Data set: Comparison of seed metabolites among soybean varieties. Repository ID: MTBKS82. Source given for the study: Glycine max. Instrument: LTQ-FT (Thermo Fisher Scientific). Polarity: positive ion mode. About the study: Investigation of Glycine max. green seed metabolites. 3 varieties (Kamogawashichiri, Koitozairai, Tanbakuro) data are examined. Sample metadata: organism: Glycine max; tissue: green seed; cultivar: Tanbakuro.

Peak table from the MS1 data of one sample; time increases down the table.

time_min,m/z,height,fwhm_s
44.34,609.294,3.2e3,99
44.34,1119.694,3.1e3,20
44.34,710.474,3.0e3,65
44.34,872.577,1.3e3,35
44.34,709.516,9.8e2,30
44.38,1123.710,3.4e3,49
44.38,958.648,2.4e3,20
44.38,1123.594,2.2e3,49
44.38,1101.637,1.9e3,28
44.38,1133.794,1.3e3,28
44.38,626.279,1.3e3,18
44.38,625.290,1.0e3,64
44.38,727.529,8.4e2,15
44.38,736.423,7.6e2,30
44.43,728.523,1.6e3,60
44.43,1123.784,1.6e3,13
44.43,778.582,1.3e3,18
44.43,810.325,1.2e3,28
44.43,609.242,8.0e2,23
44.47,339.345,3.1e3,66
44.47,338.346,2.3e3,58
44.47,742.479,1.4e3,40
44.47,811.444,9.8e2,18
44.51,235.176,2.6e3,31
44.51,551.853,1.8e3,81
44.51,772.514,1.7e3,47
44.51,693.417,1.4e3,86
44.51,188.017,1.3e3,82
44.51,687.496,1.1e3,23
44.51,713.512,9.5e2,25
44.51,858.560,9.3e2,23
44.51,610.302,8.2e2,25
44.55,568.428,2.0e3,63
44.55,850.544,1.5e3,28
44.55,693.385,9.6e2,48
44.59,707.465,1.6e3,68
44.59,308.001,1.4e3,80
44.59,726.471,1.3e3,54
44.59,810.961,1.2e3,55
44.64,378.016,2.6e3,51
44.64,617.515,2.3e3,52
44.64,1140.617,2.3e3,71
44.64,674.440,1.9e3,25
44.64,758.497,1.5e3,51
44.64,1125.708,1.3e3,18
44.64,1133.708,1.3e3,15
44.64,1124.764,9.6e2,60
44.64,249.206,9.3e2,23
44.64,780.606,7.9e2,33
44.68,304.640,9.9e2,52
44.68,1101.503,9.1e2,23
44.72,1139.699,2.4e3,79
44.72,709.499,1.4e3,67
44.72,1140.745,1.3e3,44
44.72,810.896,1.1e3,36
44.76,833.518,5.4e3,128
44.76,188.018,1.0e3,72
44.76,1124.588,9.5e2,15
44.76,810.325,8.2e2,13
44.81,741.471,2.8e3,142
44.81,699.496,1.2e3,69
44.81,1123.817,1.0e3,57
44.85,1139.568,1.5e3,109
44.85,779.570,1.4e3,52
44.85,1124.558,1.3e3,174
44.85,624.424,1.2e3,26
44.85,941.620,1.0e3,16
44.85,683.475,8.7e2,26
44.89,685.449,1.6e3,98
44.89,684.467,1.4e3,32
44.89,739.512,1.0e3,21
44.89,610.259,1.0e3,83
44.94,686.520,2.6e3,40
44.94,376.019,2.5e3,64
44.94,811.918,2.0e3,27
44.94,687.490,1.6e3,43
44.94,1142.659,1.6e3,53
44.94,1101.828,1.2e3,54
44.94,693.468,1.2e3,29
44.94,1135.753,1.1e3,24
44.98,551.352,2.1e3,18
44.98,378.030,2.0e3,13
44.98,1121.732,1.8e3,40
44.98,756.553,1.4e3,19
44.98,1120.784,1.4e3,70
45.03,1123.759,1.7e3,159
45.03,609.267,1.6e3,145
45.03,810.350,1.0e3,34
45.07,541.282,1.7e3,26
45.07,711.460,1.4e3,58
45.07,709.515,1.2e3,51
45.12,377.041,2.4e3,71
45.12,559.343,1.2e3,40
45.12,551.425,9.9e2,29
45.16,609.295,3.0e3,112
45.16,1124.711,2.6e3,75
45.16,378.009,9.2e2,29
45.21,1124.740,1.8e3,27
45.21,573.488,1.6e3,171
45.21,1126.687,1.4e3,52
